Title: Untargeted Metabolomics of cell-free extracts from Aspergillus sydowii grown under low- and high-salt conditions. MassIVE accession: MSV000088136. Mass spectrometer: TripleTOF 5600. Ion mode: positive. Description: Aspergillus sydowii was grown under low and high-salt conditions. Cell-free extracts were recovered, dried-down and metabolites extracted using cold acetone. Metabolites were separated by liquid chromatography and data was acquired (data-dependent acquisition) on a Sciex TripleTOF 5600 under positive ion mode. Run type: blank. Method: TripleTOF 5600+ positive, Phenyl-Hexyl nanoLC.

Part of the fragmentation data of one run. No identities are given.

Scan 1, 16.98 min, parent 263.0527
mz_values = [263.0565, 139.0365, 245.0943, 217.1422, 121.0312, 175.0186, 205.0589, 123.0466, 205.0116, 245.0286, 71.0866, 234.9556, 220.1326, 204.9111, 217.1579, 159.0014, 133.0939, 233.1285, 57.0723, 245.1178, 99.1192, 163.0483, 159.0343, 85.1028]
intensity_values = [100, 36, 16, 9, 5, 4, 4, 3, 3, 3, 3, 3, 2, 2, 2, 2, 2, 2, 2, 2, 2, 2, 2, 2]

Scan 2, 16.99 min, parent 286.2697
mz_values = [286.2728, 217.1419, 226.0513, 198.1369, 202.1055, 185.9067, 242.0339, 91.0590, 268.2661, 75.0271, 245.0308, 242.0848, 92.0519, 154.9659, 268.2768, 251.1674, 240.9698, 209.1139, 165.9071, 151.0490]
intensity_values = [100, 27, 8, 4, 3, 3, 3, 3, 2, 2, 2, 2, 2, 1, 1, 1, 1, 1, 1, 1]

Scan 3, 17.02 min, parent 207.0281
mz_values = [207.0312, 189.1631, 149.0572, 189.0856, 190.9963, 161.0728, 188.9844, 151.0345, 113.0594, 160.9924, 147.1164, 161.0130, 123.1177, 144.9918, 159.9809, 161.0921, 73.0663, 119.1037, 149.1310, 123.0843, 121.0247, 189.0962, 151.1095, 121.0063, 128.9511, 165.0480, 148.9434, 149.0186]
intensity_values = [100, 14, 8, 5, 4, 4, 3, 3, 3, 3, 3, 3, 3, 3, 3, 3, 2, 2, 2, 2, 2, 2, 2, 2, 2, 2, 2, 2]

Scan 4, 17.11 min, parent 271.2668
mz_values = [271.2695, 240.2313, 229.2164, 254.2458, 183.0479, 229.0926, 253.1577, 188.9860, 201.0587]
intensity_values = [100, 38, 8, 7, 5, 4, 2, 2, 2]

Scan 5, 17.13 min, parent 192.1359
mz_values = [192.1381, 146.9725, 146.0038, 131.9500, 176.9827, 119.0482, 116.9642, 174.0957, 145.9601, 130.9433, 118.9444, 72.9385, 147.9798, 145.9501, 117.9671, 144.9583, 129.9725, 127.9841, 150.9577, 148.9479, 148.0090, 143.9721, 133.9702, 102.9466]
intensity_values = [100, 71, 17, 14, 14, 11, 10, 8, 7, 7, 6, 6, 6, 5, 5, 4, 4, 3, 3, 3, 3, 3, 3, 3]

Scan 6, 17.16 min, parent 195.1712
mz_values = [177.1624, 195.1731, 149.0200, 153.0503, 149.0547, 167.0688, 177.0816, 163.0777, 121.1015, 125.0203, 105.0285, 137.1297, 136.9328, 119.0446, 95.0852, 121.0080]
intensity_values = [100, 61, 32, 26, 21, 17, 16, 8, 7, 6, 5, 5, 5, 5, 4, 4]

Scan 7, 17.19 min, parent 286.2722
mz_values = [241.2351, 217.1388, 268.0858, 240.2244, 226.0524, 91.0533, 245.0945, 195.9461, 247.1174, 245.0083, 198.0558, 198.1419, 197.9390, 117.0631, 181.0772, 171.1163, 167.9110, 268.1909, 75.0266, 138.1011, 202.1042, 185.8998]
intensity_values = [100, 59, 15, 15, 14, 13, 11, 9, 6, 6, 6, 6, 6, 5, 5, 5, 5, 5, 5, 5, 4, 4]

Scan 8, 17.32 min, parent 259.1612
mz_values = [189.1248, 203.1050, 175.1122, 185.1089, 171.1725, 171.0500, 153.1221, 185.1198, 161.1344, 188.0824, 171.1349, 129.0545, 241.1996, 150.1010, 218.0252, 195.0656, 147.1184, 241.0049, 133.1016, 213.0432, 203.1367, 111.1143, 167.0466, 241.1703]
intensity_values = [100, 79, 28, 28, 20, 15, 14, 13, 12, 12, 11, 11, 9, 8, 8, 8, 7, 7, 6, 6, 6, 6, 5, 4]

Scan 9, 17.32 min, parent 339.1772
mz_values = [321.1710, 339.1745, 221.1179, 265.1079, 165.0550, 123.1141, 83.0506, 293.1133, 202.1059, 101.0557]
intensity_values = [100, 89, 71, 13, 10, 9, 6, 6, 5, 5]

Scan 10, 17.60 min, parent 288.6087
mz_values = [106.0870, 270.2799, 88.0770, 57.0729]
intensity_values = [100, 45, 32, 10]

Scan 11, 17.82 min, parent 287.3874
mz_values = [244.2642, 269.2758, 199.2073, 111.1217, 199.1714, 81.0751, 69.0694, 185.1166]
intensity_values = [100, 24, 23, 19, 13, 11, 8, 6]

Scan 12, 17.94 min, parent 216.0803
mz_values = [160.0223, 142.9957, 158.0306, 159.0310, 128.1149, 77.0393]
intensity_values = [100, 54, 8, 7, 6, 5]

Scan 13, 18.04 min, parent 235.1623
mz_values = [217.1931, 175.1497, 189.9851, 217.1324, 165.0687, 123.0443, 177.1603, 161.1281, 147.0013, 188.9898, 151.0559, 77.0264, 193.9371, 179.1037, 135.1193, 188.9797, 161.9888, 161.9484, 160.9530, 219.1289, 75.0269, 189.1640, 191.1820, 131.0793, 146.9751, 189.0127]
intensity_values = [100, 25, 22, 17, 14, 13, 12, 11, 11, 10, 10, 8, 8, 7, 7, 7, 7, 7, 7, 7, 6, 6, 6, 5, 4, 4]

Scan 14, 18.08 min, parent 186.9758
mz_values = [141.9582, 128.9509, 145.9553, 140.9859, 98.9758, 116.9524, 171.9669, 100.9564, 117.9612, 155.1057, 102.9477, 113.9625, 140.9584, 97.9675]
intensity_values = [100, 46, 41, 22, 19, 14, 12, 6, 5, 5, 5, 5, 4, 4]

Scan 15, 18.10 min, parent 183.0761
mz_values = [183.0764, 141.9573, 155.0454, 127.0158, 105.0320, 137.9644, 141.9338, 98.9839, 109.0222, 137.0579, 155.0578, 80.9933, 138.9726, 126.9563, 167.9823, 165.1256, 97.9683, 95.0835, 155.0684, 137.0508]
intensity_values = [100, 28, 20, 17, 9, 8, 6, 5, 5, 4, 4, 3, 3, 2, 2, 2, 2, 2, 2, 1]

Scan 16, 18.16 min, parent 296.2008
mz_values = [233.1348, 240.0766, 208.0160, 149.0239, 184.0118, 202.1127, 206.0009, 188.0073, 284.1942, 251.1403, 190.0236, 255.0558, 175.9722]
intensity_values = [100, 48, 27, 27, 20, 17, 12, 11, 11, 10, 9, 7, 5]

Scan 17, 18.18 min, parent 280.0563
mz_values = [150.0247, 149.0185, 158.9734, 188.0132, 234.0087, 220.1461, 206.0881, 190.0227, 165.0894, 158.9831, 234.0233, 188.9885]
intensity_values = [100, 95, 43, 28, 21, 15, 10, 9, 9, 9, 5, 5]

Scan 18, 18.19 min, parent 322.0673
mz_values = [188.9822, 234.0152, 188.0121, 158.9753, 160.9859, 175.9784, 218.9876, 190.0264, 161.0015, 206.9970, 160.9496, 190.0344, 245.8773, 189.9863, 304.1081, 234.0546, 192.0085, 146.9700, 143.9887, 276.1430, 261.9037, 229.9758]
intensity_values = [100, 88, 38, 34, 24, 21, 20, 13, 12, 12, 11, 9, 8, 7, 7, 7, 7, 6, 6, 4, 4, 4]

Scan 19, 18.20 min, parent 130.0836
mz_values = [89.0613, 61.0305]
intensity_values = [100, 33]

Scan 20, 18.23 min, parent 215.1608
mz_values = [127.1112, 157.0337, 215.1638, 159.0287, 109.1042, 158.0264, 129.0014, 142.0040, 127.0300, 155.1134, 197.1668, 179.1508, 155.0997, 127.0177, 197.1519, 179.1348, 140.9977]
intensity_values = [100, 63, 46, 26, 25, 17, 15, 15, 10, 9, 7, 7, 7, 6, 5, 5, 4]

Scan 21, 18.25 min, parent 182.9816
mz_values = [141.9575, 155.0486, 137.9637, 127.0148, 105.0330, 98.9844, 97.9687, 137.0528, 141.9361, 138.9700, 80.9946, 140.9603, 165.0881, 127.0336, 108.9886, 137.0183]
intensity_values = [100, 77, 33, 30, 25, 23, 22, 22, 19, 12, 12, 7, 7, 6, 5, 4]

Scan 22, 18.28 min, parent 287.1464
mz_values = [269.2664, 113.0597, 199.1627, 218.1551]
intensity_values = [100, 18, 5, 4]

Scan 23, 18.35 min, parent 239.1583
mz_values = [239.1618, 165.0541, 183.0632, 193.0438, 221.1567, 197.0762, 123.0420, 137.0582, 122.9993, 219.1362, 197.1025, 221.1292]
intensity_values = [100, 85, 26, 23, 22, 19, 11, 8, 6, 6, 5, 4]

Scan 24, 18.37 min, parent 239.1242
mz_values = [165.0544, 183.0647, 221.1533, 137.0589, 221.1142, 193.0468, 219.1448, 123.0431, 165.0072, 239.1238, 151.0385, 57.0730, 221.0828, 221.1719, 179.0724, 163.0812]
intensity_values = [100, 52, 31, 18, 17, 14, 14, 13, 10, 9, 8, 8, 7, 6, 5, 4]

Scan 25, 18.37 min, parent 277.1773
mz_values = [277.1790, 235.1695, 217.1360, 219.1541, 117.0720, 173.1379, 183.1148, 147.0811, 131.0848, 203.1114, 179.1177, 173.0137]
intensity_values = [100, 30, 17, 6, 4, 4, 3, 2, 2, 2, 1, 1]

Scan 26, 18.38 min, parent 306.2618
mz_values = [145.1217, 73.0676, 289.2389, 219.1701, 190.1229, 217.1808, 289.2156, 306.2621, 260.0660, 219.1882, 217.1690, 55.0582]
intensity_values = [100, 61, 52, 43, 15, 15, 11, 10, 9, 8, 8, 4]

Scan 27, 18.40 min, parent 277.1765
mz_values = [235.1708, 217.1389, 219.1501, 117.0715, 183.1088, 203.1042, 203.1187, 161.0959, 177.0919, 221.1133, 177.1298, 173.1362, 235.1495, 219.1693, 217.1610]
intensity_values = [100, 65, 30, 17, 17, 16, 12, 11, 11, 10, 5, 5, 4, 4, 4]

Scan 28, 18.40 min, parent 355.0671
mz_values = [266.9906, 267.0099, 281.0458, 317.3152]
intensity_values = [100, 71, 49, 13]

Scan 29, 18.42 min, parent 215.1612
mz_values = [127.1128, 215.1609, 157.0321, 159.0280, 158.0241, 109.1002, 157.0174, 129.0025, 175.0472, 141.0001, 142.0033, 127.0248, 197.1332, 89.0593, 98.9750, 157.1570, 71.0499, 155.1046, 127.0752, 174.0132, 123.0756, 169.0491, 169.0868, 169.1565, 157.1264, 157.1172, 143.1086, 57.0704]
intensity_values = [100, 58, 49, 25, 22, 15, 14, 13, 11, 11, 10, 9, 8, 7, 7, 7, 7, 7, 6, 6, 5, 5, 5, 5, 4, 4, 4, 4]

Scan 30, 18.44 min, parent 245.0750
mz_values = [245.0784, 157.0334, 187.0261, 160.0178, 158.9725, 204.0065, 157.1191, 128.9997, 158.0023, 128.9483, 226.9323, 199.0002, 145.9632, 199.0780, 175.0403, 139.1102, 199.0633, 140.9940, 157.0552, 227.0309, 158.0159, 157.1640, 130.9780, 203.0538, 141.9563, 142.9996, 98.9750, 187.0001]
intensity_values = [100, 19, 14, 11, 10, 9, 8, 8, 7, 7, 6, 5, 5, 5, 4, 4, 4, 4, 4, 4, 4, 4, 4, 4, 3, 3, 3, 3]
